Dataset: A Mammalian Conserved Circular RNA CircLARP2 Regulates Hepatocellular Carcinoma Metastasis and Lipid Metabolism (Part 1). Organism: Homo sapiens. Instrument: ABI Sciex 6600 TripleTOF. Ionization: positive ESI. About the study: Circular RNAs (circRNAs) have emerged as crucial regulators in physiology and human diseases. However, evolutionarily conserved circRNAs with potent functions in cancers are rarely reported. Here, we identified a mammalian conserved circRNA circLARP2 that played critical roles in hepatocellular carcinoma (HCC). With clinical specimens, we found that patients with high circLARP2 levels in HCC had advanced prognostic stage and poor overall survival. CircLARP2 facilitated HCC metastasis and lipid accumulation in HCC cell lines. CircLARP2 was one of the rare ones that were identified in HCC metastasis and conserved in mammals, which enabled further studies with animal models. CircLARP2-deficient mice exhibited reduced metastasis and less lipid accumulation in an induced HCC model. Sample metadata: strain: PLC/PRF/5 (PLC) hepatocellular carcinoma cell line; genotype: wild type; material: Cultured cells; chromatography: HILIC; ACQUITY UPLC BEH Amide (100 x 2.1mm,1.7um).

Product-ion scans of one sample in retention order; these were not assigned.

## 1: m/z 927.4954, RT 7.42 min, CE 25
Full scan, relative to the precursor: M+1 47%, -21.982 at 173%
(286.9895, 999), (927.4944, 702), (305.0006, 44)

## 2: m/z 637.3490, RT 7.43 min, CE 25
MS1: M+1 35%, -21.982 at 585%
(637.3496, 999), (184.0730, 557), (185.0766, 95), (489.2617, 33)

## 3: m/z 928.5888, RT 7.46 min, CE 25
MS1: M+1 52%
(286.9896, 999), (623.5020, 499), (339.2889, 212), (287.9931, 161), (305.0000, 59), (808.4274, 55)

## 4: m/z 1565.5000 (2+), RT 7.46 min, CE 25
(1565.4786, 999), (846.5416, 325), (676.4382, 318), (747.4739, 299), (605.3987, 259), (421.2780, 239), (959.6312, 167), (308.1961, 166), (534.3655, 146), (775.5074, 145)

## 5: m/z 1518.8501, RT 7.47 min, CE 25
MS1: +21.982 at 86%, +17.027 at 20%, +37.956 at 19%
(204.0863, 999), (366.1387, 817), (186.0757, 655), (264.2680, 503), (520.5081, 437), (138.0546, 162), (126.0549, 160), (144.0649, 146), (682.5610, 113), (502.4967, 100)

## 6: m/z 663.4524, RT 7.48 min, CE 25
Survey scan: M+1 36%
(184.0729, 999), (495.2648, 597), (551.3271, 459), (607.3898, 276), (185.0765, 150), (439.2025, 116)

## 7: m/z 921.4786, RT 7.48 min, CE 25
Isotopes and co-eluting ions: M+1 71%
(921.4767, 999), (341.1779, 470), (339.2885, 178), (298.9884, 176), (475.2114, 157), (477.1729, 115), (316.9934, 75), (397.2054, 68), (343.1938, 64), (473.1960, 50)

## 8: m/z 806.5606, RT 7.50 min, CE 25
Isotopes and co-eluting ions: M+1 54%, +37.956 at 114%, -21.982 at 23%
(184.0728, 999)

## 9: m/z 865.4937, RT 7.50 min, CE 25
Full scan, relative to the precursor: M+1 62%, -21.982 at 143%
(865.4939, 999), (509.2030, 160), (463.2187, 66), (527.2136, 58), (481.2286, 45), (286.9901, 17), (124.9373, 16), (184.0726, 16), (176.9921, 11), (373.2107, 8)

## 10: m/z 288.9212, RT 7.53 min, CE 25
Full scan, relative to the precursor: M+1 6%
(90.9769, 999), (220.9340, 560)

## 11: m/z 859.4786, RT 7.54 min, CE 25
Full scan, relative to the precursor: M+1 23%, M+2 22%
(503.1860, 999), (475.2126, 187), (859.4708, 185), (367.1929, 108), (521.2031, 92), (457.2030, 47)

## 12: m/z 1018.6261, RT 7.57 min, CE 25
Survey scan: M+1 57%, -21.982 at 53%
(1018.6250, 999), (856.5731, 102)

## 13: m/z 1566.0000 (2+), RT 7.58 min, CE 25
(676.4342, 999), (846.5417, 867), (747.4755, 833), (605.3980, 821), (421.2791, 542), (534.3625, 532), (847.5415, 523), (492.3164, 507), (677.4389, 453), (775.4998, 449)

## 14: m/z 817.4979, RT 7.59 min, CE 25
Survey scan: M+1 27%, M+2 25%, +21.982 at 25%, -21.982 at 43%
(817.4897, 999), (433.2317, 715), (505.2309, 619), (184.0728, 366), (313.2729, 216), (487.2205, 205), (264.2679, 165), (415.2215, 160), (236.2370, 147), (799.4861, 115)

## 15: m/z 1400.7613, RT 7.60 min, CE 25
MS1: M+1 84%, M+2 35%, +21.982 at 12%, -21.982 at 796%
(1087.6837, 999), (1400.7601, 344), (336.0656, 278), (1382.7484, 91), (1179.6708, 81), (884.6052, 76), (327.0527, 60), (704.5416, 53), (744.5340, 52), (906.5791, 49)

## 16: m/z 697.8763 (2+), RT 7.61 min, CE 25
(264.2680, 999), (543.3228, 919), (552.3282, 520), (638.4510, 475), (543.8249, 427), (514.4585, 375), (441.7832, 247), (552.8297, 240), (520.5073, 203), (204.0862, 176)

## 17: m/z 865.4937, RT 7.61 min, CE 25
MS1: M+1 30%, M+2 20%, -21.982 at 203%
(865.4936, 999), (509.2030, 761), (463.2186, 244), (184.0729, 76), (286.9894, 35)

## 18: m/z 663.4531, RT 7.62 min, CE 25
(184.0729, 999), (495.2647, 454), (551.3271, 330), (607.3897, 197), (185.0764, 121), (439.2028, 93), (663.4604, 44)

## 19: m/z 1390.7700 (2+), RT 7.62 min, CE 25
(1087.6843, 999), (1088.6880, 850), (1089.6903, 298), (1401.7827, 153), (1379.7766, 116), (1400.7552, 110), (884.5933, 95), (1402.7449, 92), (204.0856, 89), (1378.7596, 86)

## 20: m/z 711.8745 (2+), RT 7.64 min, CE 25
(184.0729, 999), (711.8751, 160), (336.0661, 124), (1087.6841, 88)

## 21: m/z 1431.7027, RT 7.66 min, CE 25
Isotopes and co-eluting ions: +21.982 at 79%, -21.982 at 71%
(775.4648, 999), (937.5168, 644), (757.4572, 207), (519.2248, 179), (304.2603, 135), (1087.6764, 117), (884.6031, 88), (722.5518, 78), (255.9640, 69), (631.4213, 68)

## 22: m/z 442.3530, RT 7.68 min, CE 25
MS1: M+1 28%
(442.3531, 999), (91.0545, 124), (350.2905, 109), (245.2004, 14), (90.9769, 10)

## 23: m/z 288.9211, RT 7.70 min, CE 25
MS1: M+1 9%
(90.9769, 999), (220.9340, 578)

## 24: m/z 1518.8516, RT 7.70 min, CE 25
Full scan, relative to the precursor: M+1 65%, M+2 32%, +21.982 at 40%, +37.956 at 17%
(274.0913, 999), (204.0862, 623), (292.1017, 513), (168.0652, 454), (138.0547, 407), (366.1384, 400), (657.2356, 250), (186.0758, 220), (256.0801, 99), (167.0335, 82)

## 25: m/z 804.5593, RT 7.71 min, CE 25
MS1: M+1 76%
(184.0729, 999), (339.2889, 76), (804.5522, 66), (340.2922, 65), (621.5021, 45)

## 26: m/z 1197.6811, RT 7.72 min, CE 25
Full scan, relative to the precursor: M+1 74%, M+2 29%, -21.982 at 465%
(336.0657, 999), (1197.6813, 528), (884.6046, 497), (1179.6720, 149), (132.9871, 54), (226.0679, 42)

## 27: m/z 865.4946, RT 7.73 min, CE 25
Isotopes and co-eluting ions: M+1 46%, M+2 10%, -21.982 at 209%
(865.4940, 999), (463.2186, 823), (509.2031, 774), (184.0731, 48)

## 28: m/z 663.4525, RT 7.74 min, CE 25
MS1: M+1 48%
(184.0729, 999), (495.2649, 811), (551.3271, 646), (607.3895, 390), (439.2027, 164), (185.0765, 164), (663.4485, 114)

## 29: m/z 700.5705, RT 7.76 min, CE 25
(184.0728, 999), (264.2680, 162), (641.4613, 116), (517.4699, 86), (86.0968, 46), (516.4648, 46), (496.3390, 40)

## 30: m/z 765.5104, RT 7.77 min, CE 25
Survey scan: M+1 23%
(638.4505, 999), (697.5240, 906), (514.4584, 813), (86.0968, 151), (184.0730, 140), (146.9815, 89), (292.0399, 82), (274.0291, 58)

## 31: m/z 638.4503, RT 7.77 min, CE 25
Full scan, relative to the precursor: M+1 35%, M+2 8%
(514.4581, 999), (638.4499, 550), (146.9814, 176)

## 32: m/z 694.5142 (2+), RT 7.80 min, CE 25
(694.5161, 999), (837.4814, 549), (492.4767, 386), (474.4662, 337), (664.9791, 329), (86.0968, 201), (665.4805, 189), (448.7809, 164), (838.4841, 161), (184.0731, 155)

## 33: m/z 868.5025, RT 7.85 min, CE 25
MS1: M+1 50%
(617.4521, 999), (800.5182, 854), (741.4449, 608), (146.9814, 235), (86.0968, 187), (184.0731, 176), (595.4710, 108), (104.1068, 40)

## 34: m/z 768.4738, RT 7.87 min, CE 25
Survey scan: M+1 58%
(700.4869, 999), (146.9814, 503), (641.4133, 485), (517.4213, 420), (495.4400, 226), (184.0730, 164), (86.0968, 150)

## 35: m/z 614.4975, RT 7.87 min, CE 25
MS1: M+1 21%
(614.4979, 999), (312.3252, 342)

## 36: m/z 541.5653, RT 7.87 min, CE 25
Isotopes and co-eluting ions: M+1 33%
(284.2941, 999), (312.3253, 964), (256.2628, 963), (541.5657, 708)

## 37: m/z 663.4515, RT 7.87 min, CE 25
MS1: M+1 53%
(495.2647, 999), (551.3276, 710), (607.3898, 415), (184.0729, 345), (439.2025, 171), (185.0766, 49)

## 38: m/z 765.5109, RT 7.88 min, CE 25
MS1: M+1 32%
(638.4503, 999), (697.5239, 898), (514.4582, 857), (86.0967, 211), (184.0728, 162), (146.9816, 151), (292.0394, 80), (274.0301, 49), (484.4466, 43), (104.1071, 42)

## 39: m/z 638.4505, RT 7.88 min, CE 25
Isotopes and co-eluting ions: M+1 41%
(514.4580, 999), (638.4500, 554), (146.9814, 173)

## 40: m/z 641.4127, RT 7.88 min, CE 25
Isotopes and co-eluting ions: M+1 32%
(146.9814, 999), (517.4208, 534), (495.4396, 341), (641.4127, 251), (211.2052, 51)

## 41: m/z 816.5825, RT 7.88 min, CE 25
(264.2680, 999), (236.2366, 733), (184.0729, 586), (757.4182, 483), (816.5786, 343), (162.9553, 334), (492.4768, 299), (474.4665, 229), (86.0968, 211), (476.4817, 125)

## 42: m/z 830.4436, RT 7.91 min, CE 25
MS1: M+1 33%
(762.4572, 999), (184.0729, 593), (700.4874, 484), (450.2971, 423), (830.4360, 349), (716.4521, 343), (146.9815, 340), (641.4134, 301), (495.4391, 288), (517.4222, 254)

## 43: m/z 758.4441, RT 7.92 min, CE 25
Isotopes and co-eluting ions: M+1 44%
(700.4872, 999), (184.0729, 909), (146.9814, 446), (641.4136, 437), (517.4212, 331), (86.0967, 174), (495.4402, 165), (573.4852, 112), (617.4498, 71), (699.4377, 45)

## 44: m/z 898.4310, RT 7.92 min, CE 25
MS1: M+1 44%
(700.4871, 999), (830.4442, 688), (762.4578, 645), (146.9814, 560), (641.4135, 552), (517.4218, 471), (495.4401, 316), (86.0968, 231), (450.2970, 173), (716.4534, 163)

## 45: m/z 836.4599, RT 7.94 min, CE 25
(700.4872, 999), (184.0729, 707), (146.9814, 514), (641.4127, 460), (517.4215, 383), (86.0968, 199), (495.4397, 189), (695.5009, 167), (314.0346, 142), (836.4526, 90)

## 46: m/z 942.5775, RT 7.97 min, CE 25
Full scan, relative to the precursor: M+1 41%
(264.2679, 999), (520.5078, 434), (844.6113, 162), (502.4956, 126), (282.2787, 100), (104.1071, 67), (252.2671, 57), (682.5547, 52), (86.0966, 47)

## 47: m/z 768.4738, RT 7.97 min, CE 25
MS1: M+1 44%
(700.4872, 999), (184.0729, 936), (146.9814, 535), (641.4136, 428), (517.4217, 370), (644.4713, 270), (185.0765, 205), (495.4396, 190), (86.0968, 153), (186.0774, 81)

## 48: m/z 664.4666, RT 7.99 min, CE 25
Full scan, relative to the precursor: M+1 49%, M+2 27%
(540.4735, 999), (664.4658, 496), (146.9814, 154)

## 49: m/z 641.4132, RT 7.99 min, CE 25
(146.9814, 999), (517.4212, 524), (495.4397, 359), (641.4111, 232), (211.2052, 45)

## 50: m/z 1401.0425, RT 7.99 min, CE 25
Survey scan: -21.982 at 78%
(723.5390, 999), (664.4658, 879), (540.4738, 757), (700.4869, 627), (146.9814, 282), (641.4135, 265), (86.0967, 229), (517.4216, 209), (495.4396, 89), (1401.0388, 83)

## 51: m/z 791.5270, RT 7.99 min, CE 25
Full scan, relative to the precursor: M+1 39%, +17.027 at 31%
(664.4659, 999), (540.4739, 980), (723.5391, 937), (184.0729, 188), (86.0967, 170), (146.9813, 106), (292.0400, 72), (435.1871, 58), (463.2188, 51), (510.4637, 46)

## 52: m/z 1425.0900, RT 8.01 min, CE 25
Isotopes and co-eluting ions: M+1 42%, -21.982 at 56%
(723.5391, 999), (724.5423, 959), (664.4659, 911), (540.4738, 814), (665.4695, 744), (541.4772, 607), (86.0967, 230), (146.9815, 111), (1425.0912, 61), (198.0885, 59)

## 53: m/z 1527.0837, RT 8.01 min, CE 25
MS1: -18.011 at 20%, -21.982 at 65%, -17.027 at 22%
(723.5389, 999), (664.4658, 985), (540.4737, 978), (826.5333, 619), (643.4678, 582), (767.4597, 354), (86.0967, 303), (146.9814, 196), (198.0885, 71), (184.0730, 50)

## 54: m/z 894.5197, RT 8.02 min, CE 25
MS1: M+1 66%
(643.4680, 999), (826.5342, 823), (767.4603, 581), (146.9815, 270), (86.0968, 188), (621.4844, 84), (283.0173, 79), (894.5085, 42), (184.0726, 40)

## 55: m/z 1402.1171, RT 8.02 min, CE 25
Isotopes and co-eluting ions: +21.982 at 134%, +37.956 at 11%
(184.0728, 999), (701.5682, 80), (86.0968, 49), (724.5424, 41)

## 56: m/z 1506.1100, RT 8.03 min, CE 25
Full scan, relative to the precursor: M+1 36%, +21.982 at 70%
(184.0728, 999), (185.0764, 62), (86.0968, 53), (805.5555, 47), (804.5517, 44)

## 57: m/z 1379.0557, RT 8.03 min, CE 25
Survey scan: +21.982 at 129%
(184.0728, 999), (678.5055, 93), (701.5662, 50)

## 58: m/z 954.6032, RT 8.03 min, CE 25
(649.5176, 999), (286.9895, 397), (287.9924, 79), (339.2886, 54), (86.0967, 52), (95.0858, 46), (81.0704, 45), (104.1072, 44), (121.1011, 43)

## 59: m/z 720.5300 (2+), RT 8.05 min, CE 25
(720.5313, 999), (184.0729, 814), (863.4962, 500), (500.4815, 355), (518.4920, 352), (690.9948, 244), (86.0967, 181), (691.4967, 159), (461.7890, 151), (864.4988, 115)

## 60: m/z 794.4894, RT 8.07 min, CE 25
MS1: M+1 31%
(726.5029, 999), (543.4371, 500), (667.4294, 474), (146.9814, 433), (184.0729, 410), (521.4556, 193), (86.0968, 159), (185.0766, 43)
